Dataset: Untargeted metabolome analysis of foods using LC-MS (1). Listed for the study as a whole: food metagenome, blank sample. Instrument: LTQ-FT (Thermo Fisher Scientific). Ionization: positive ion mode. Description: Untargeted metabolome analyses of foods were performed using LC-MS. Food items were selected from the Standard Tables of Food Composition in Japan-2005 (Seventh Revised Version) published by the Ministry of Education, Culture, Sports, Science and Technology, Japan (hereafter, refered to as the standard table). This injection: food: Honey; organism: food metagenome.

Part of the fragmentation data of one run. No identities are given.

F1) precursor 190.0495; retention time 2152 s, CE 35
144.020 , 45
171.930 , 999

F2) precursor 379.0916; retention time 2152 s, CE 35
189.987 , 999
252.059 , 427
253.134 , 83
361.214 , 43

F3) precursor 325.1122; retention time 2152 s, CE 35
144.864 , 55
252.967 , 45
258.782 , 215
268.151 , 192
269.288 , 255
270.964 , 242
288.852 , 999
307.101 , 55

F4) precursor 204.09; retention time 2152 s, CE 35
95.956 , 97
113.954 , 500
125.936 , 222
137.981 , 325
144.013 , 82
156.081 , 158
167.985 , 999
185.987 , 367

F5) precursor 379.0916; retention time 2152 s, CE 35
190.052 , 999
191.065 , 605
249.089 , 106
252.073 , 402
253.246 , 593
254.165 , 173
288.923 , 100
290.017 , 486
315.272 , 121
330.941 , 71
343.671 , 112
361.156 , 662
362.200 , 667
371.184 , 70

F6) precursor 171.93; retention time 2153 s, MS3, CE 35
143.947 , 999
162.035 , 144

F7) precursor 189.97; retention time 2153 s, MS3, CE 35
144.172 , 56
171.988 , 999

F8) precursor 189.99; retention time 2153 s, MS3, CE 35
144.046 , 44
171.888 , 999

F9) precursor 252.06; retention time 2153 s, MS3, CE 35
108.841 , 163
128.189 , 196
136.009 , 171
138.005 , 495
149.017 , 387
159.225 , 160
163.960 , 341
177.059 , 574
188.347 , 134
189.093 , 157
192.159 , 841
210.184 , 132
216.047 , 532
234.042 , 999

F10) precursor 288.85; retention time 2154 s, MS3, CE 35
151.074 , 308
165.186 , 72
177.113 , 233
182.780 , 700
193.309 , 90
207.136 , 365
211.062 , 152
215.066 , 241
240.845 , 380
253.146 , 526
259.095 , 371
270.348 , 999
271.056 , 477

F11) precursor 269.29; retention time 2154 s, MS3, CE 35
212.163 , 491
213.151 , 999
252.857 , 204

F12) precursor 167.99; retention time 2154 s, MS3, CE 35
93.966 , 52
109.985 , 999
121.969 , 87
125.989 , 410
126.986 , 243
138.018 , 447
150.087 , 414

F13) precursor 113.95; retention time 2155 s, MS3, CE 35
95.954 , 999

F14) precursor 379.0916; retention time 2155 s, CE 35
189.970 , 999
252.087 , 280
253.097 , 68

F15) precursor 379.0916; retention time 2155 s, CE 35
190.034 , 999
191.103 , 992
253.124 , 150
254.271 , 46
290.147 , 205
307.302 , 45
343.302 , 69
361.410 , 131
362.399 , 76
371.103 , 170

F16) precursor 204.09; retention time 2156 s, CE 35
95.938 , 183
113.975 , 626
125.929 , 273
138.023 , 218
143.954 , 139
144.987 , 42
150.027 , 88
156.041 , 262
167.920 , 999
185.981 , 424

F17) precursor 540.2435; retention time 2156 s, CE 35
179.069 , 490
190.032 , 678
290.239 , 579
320.209 , 328
325.391 , 107
328.893 , 297
385.262 , 393
426.316 , 181
450.142 , 274
468.946 , 212
504.204 , 201
521.419 , 592
522.220 , 999
522.943 , 231

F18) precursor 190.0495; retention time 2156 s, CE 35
145.012 , 44
172.864 , 999

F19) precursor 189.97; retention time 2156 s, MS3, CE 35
143.946 , 45
171.910 , 999

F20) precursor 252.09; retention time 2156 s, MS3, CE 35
108.909 , 151
110.298 , 111
123.922 , 213
135.993 , 135
138.064 , 461
149.003 , 101
159.048 , 177
160.025 , 96
176.284 , 90
177.047 , 199
188.097 , 169
192.078 , 999
216.144 , 254
234.166 , 742

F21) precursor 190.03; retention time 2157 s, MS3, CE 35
171.865 , 999

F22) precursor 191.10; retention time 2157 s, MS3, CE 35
172.967 , 999

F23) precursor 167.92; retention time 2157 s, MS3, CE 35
80.020 , 43
97.943 , 55
109.998 , 999
123.905 , 77
125.982 , 854
127.007 , 90
137.880 , 111
150.014 , 520

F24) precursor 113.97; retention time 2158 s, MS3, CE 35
95.978 , 999

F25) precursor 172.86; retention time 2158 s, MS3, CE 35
144.076 , 198
144.971 , 999
163.068 , 121

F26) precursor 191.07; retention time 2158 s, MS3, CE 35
172.993 , 999

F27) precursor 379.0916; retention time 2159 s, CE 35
190.109 , 865
190.990 , 999
252.866 , 40
289.989 , 282
299.211 , 51
344.199 , 88
361.355 , 112
362.252 , 119

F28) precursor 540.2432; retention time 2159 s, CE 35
178.212 , 293
190.164 , 68
377.334 , 118
392.321 , 209
407.120 , 74
505.128 , 293
519.102 , 915
522.296 , 999

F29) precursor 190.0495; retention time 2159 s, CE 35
144.956 , 40
172.901 , 999

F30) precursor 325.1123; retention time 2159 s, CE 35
216.888 , 64
217.989 , 61
236.156 , 174
253.994 , 66
259.985 , 153
268.118 , 238
269.225 , 732
272.234 , 175
285.033 , 84
289.229 , 230
289.864 , 999
291.267 , 60
308.093 , 366
317.104 , 83

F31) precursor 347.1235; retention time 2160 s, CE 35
329.196 , 999

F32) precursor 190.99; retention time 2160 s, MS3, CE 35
145.019 , 51
172.917 , 999

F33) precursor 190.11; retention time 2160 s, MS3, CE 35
144.072 , 62
171.887 , 999

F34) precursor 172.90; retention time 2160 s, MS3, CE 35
144.059 , 157
144.951 , 999
163.044 , 172

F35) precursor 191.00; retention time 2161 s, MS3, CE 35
145.061 , 102
172.969 , 999

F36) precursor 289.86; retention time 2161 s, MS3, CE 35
155.753 , 400
253.749 , 999
257.342 , 323

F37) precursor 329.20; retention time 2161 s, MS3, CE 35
195.124 , 48
235.189 , 151
239.051 , 596
241.332 , 48
253.210 , 52
257.228 , 95
265.159 , 74
267.215 , 59
281.100 , 233
283.136 , 374
285.120 , 999
311.219 , 122

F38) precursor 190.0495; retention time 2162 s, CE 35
145.021 , 45
172.896 , 999

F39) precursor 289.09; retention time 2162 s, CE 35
126.912 , 519
144.919 , 189
169.065 , 115
174.999 , 131
200.035 , 80
208.191 , 107
210.860 , 93
223.002 , 121
235.067 , 96
243.248 , 278
246.048 , 227
253.066 , 534
271.083 , 999
280.009 , 276

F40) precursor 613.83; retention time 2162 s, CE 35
263.179 , 46
306.776 , 46
313.121 , 54
424.072 , 79
433.117 , 999
434.187 , 235
533.444 , 115
550.202 , 80
577.207 , 50
577.933 , 59
586.652 , 88
595.330 , 215
596.540 , 121
605.326 , 105

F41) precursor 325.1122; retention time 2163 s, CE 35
163.067 , 64
254.081 , 121
259.956 , 167
268.244 , 167
269.246 , 650
270.196 , 83
272.015 , 54
280.297 , 67
289.794 , 999
308.073 , 467
308.946 , 59

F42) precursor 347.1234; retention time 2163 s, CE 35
329.161 , 999

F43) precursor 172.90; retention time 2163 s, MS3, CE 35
144.077 , 100
145.050 , 999
163.059 , 159

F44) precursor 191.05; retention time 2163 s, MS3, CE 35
172.914 , 999

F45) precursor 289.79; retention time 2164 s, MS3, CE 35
109.918 , 602
271.881 , 999

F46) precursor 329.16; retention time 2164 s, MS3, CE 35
211.206 , 47
235.323 , 130
237.225 , 61
239.093 , 783
253.174 , 48
257.118 , 84
265.130 , 63
267.184 , 47
281.152 , 261
283.213 , 348
285.178 , 999
293.095 , 66
299.195 , 66
311.161 , 96

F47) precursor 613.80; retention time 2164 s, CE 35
423.934 , 89
433.049 , 999
434.106 , 74
578.335 , 148
587.226 , 72
592.328 , 90
595.023 , 277
596.141 , 233
599.502 , 51

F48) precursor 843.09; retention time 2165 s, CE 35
443.277 , 83
583.445 , 120
680.282 , 77
710.389 , 126
785.359 , 347
806.337 , 291
813.998 , 102
822.386 , 546
824.424 , 999
825.433 , 757
826.390 , 287
830.113 , 779
830.857 , 436
833.594 , 75

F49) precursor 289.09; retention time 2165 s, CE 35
126.992 , 540
169.112 , 63
171.006 , 81
199.979 , 62
211.215 , 94
215.163 , 114
223.105 , 232
224.954 , 169
243.077 , 217
246.102 , 79
252.979 , 229
271.023 , 999
272.264 , 52
279.786 , 163

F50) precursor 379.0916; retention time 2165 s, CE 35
188.013 , 81
190.057 , 616
191.081 , 648
191.995 , 999
229.172 , 97
266.288 , 158
290.056 , 130
291.168 , 150
293.155 , 138
308.970 , 105
326.896 , 123
359.066 , 78
362.859 , 984
372.136 , 534

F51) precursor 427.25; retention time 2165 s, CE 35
181.085 , 77
229.057 , 91
294.173 , 999
312.172 , 839
409.221 , 69

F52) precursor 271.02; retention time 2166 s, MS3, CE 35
96.942 , 209
127.036 , 466
149.032 , 214
181.107 , 283
193.127 , 86
204.657 , 128
211.188 , 245
215.288 , 163
229.329 , 103
234.810 , 575
241.164 , 72
243.317 , 323
253.101 , 999

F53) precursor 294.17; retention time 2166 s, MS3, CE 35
85.951 , 270
181.101 , 999
249.492 , 86
265.899 , 350

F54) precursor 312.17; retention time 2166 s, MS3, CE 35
294.144 , 999

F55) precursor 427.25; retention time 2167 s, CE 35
181.017 , 93
229.102 , 139
294.163 , 902
312.150 , 999
409.406 , 58

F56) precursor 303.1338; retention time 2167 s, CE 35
285.141 , 999

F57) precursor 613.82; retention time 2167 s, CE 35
402.360 , 44
423.979 , 153
433.034 , 999
434.040 , 155
487.114 , 50
522.350 , 52
571.549 , 79
577.747 , 192
578.542 , 69
592.113 , 109
595.151 , 340
595.890 , 123
604.372 , 84

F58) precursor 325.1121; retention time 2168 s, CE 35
200.234 , 112
225.246 , 82
269.056 , 478
270.314 , 93
272.166 , 135
280.067 , 76
285.039 , 136
289.828 , 999
308.016 , 234
309.219 , 101

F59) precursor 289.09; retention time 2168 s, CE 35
124.977 , 102
127.010 , 745
162.852 , 73
168.918 , 110
198.980 , 125
200.111 , 192
207.991 , 134
210.991 , 185
240.294 , 85
243.247 , 170
253.102 , 377
271.146 , 999
279.941 , 90
281.004 , 120

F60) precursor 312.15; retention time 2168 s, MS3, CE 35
294.149 , 999

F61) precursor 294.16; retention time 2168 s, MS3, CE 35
85.904 , 131
181.048 , 999
265.739 , 257

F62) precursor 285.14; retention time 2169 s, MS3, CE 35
195.143 , 999
207.135 , 229
225.061 , 132
249.149 , 53
267.217 , 187

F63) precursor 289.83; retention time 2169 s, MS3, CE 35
224.153 , 310
244.212 , 999
246.096 , 559

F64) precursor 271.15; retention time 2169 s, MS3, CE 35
96.886 , 646
120.921 , 459
151.271 , 333
172.994 , 507
181.205 , 561
183.120 , 730
206.983 , 396
210.953 , 396
223.087 , 485
224.924 , 377
227.264 , 417
240.766 , 733
243.045 , 708
253.132 , 999

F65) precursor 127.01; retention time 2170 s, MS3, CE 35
70.960 , 404
82.853 , 601
98.955 , 999

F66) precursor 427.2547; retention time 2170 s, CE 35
180.953 , 52
199.092 , 71
229.063 , 150
266.022 , 49
294.061 , 918
312.101 , 999

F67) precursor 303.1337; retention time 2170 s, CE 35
285.149 , 999

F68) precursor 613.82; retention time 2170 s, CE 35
402.436 , 51
406.110 , 45
415.288 , 85
423.949 , 160
425.029 , 90
433.071 , 999
434.247 , 115
568.279 , 258
570.333 , 106
586.649 , 195
595.162 , 348
596.183 , 124

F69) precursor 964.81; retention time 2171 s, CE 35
505.874 , 87
817.545 , 206
824.402 , 59
839.386 , 74
866.445 , 194
868.244 , 164
937.735 , 146
949.584 , 475
950.865 , 999
952.571 , 648
953.316 , 718
955.651 , 45

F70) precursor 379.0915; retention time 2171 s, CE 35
190.087 , 459
191.153 , 999
192.128 , 424
211.115 , 67
235.110 , 126
277.101 , 50
293.339 , 56
321.029 , 97
327.234 , 134
345.370 , 271
351.115 , 174
360.280 , 257
362.389 , 50
363.075 , 435

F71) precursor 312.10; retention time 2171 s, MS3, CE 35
294.152 , 999

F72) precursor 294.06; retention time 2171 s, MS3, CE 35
85.990 , 153
181.043 , 999
265.013 , 52
265.985 , 223

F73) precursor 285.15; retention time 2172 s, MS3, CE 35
195.061 , 999
207.157 , 225
224.233 , 40
225.126 , 85
249.136 , 84
267.153 , 240

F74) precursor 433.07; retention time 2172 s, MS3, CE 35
344.967 , 284
389.109 , 999
390.021 , 91
406.719 , 115

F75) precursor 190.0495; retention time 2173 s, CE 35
144.092 , 55
171.936 , 999

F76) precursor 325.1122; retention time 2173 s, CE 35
144.944 , 45
162.848 , 118
253.057 , 88
258.797 , 173
268.141 , 952
269.227 , 260
270.947 , 263
288.233 , 199
288.885 , 999
307.179 , 162

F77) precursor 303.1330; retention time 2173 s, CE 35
285.142 , 999

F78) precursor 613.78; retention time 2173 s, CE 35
263.174 , 46
300.247 , 45
303.152 , 45
344.337 , 44
420.348 , 45
433.088 , 999
433.985 , 81
451.279 , 81
458.461 , 54
524.158 , 69
571.288 , 59
577.060 , 41
595.380 , 410

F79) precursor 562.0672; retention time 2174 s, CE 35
360.377 , 254
373.187 , 127
381.076 , 149
382.410 , 130
400.348 , 313
441.228 , 126
480.651 , 201
517.231 , 176
525.106 , 294
525.754 , 135
526.502 , 210
529.813 , 179
543.467 , 404
544.386 , 999

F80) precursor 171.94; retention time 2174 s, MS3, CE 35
144.013 , 999
162.068 , 169

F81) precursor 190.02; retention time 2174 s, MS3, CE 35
144.140 , 45
171.866 , 999

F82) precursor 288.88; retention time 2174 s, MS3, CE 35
85.009 , 350
136.873 , 99
210.956 , 480
232.799 , 378
253.007 , 999
261.251 , 368
271.101 , 880

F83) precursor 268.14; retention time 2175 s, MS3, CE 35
212.134 , 999
252.180 , 57

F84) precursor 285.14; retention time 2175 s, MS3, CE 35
195.041 , 999
207.031 , 232
225.100 , 133
249.085 , 69
267.192 , 223

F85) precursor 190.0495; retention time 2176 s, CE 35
143.974 , 46
171.908 , 999

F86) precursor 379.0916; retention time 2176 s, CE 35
189.994 , 999

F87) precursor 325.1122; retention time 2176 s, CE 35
144.885 , 62
162.944 , 101
253.059 , 54
258.941 , 129
268.155 , 634
269.144 , 214
270.937 , 279
288.802 , 999
307.104 , 158

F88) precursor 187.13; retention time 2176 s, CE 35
138.944 , 106
151.147 , 425
157.039 , 940
169.069 , 999

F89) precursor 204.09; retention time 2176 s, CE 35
95.919 , 154
113.987 , 751
126.022 , 245
126.899 , 53
138.032 , 280
143.912 , 125
150.054 , 120
155.907 , 164
167.928 , 999
185.978 , 429

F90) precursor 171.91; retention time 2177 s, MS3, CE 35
144.048 , 999
161.982 , 130

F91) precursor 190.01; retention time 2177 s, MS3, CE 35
171.960 , 999
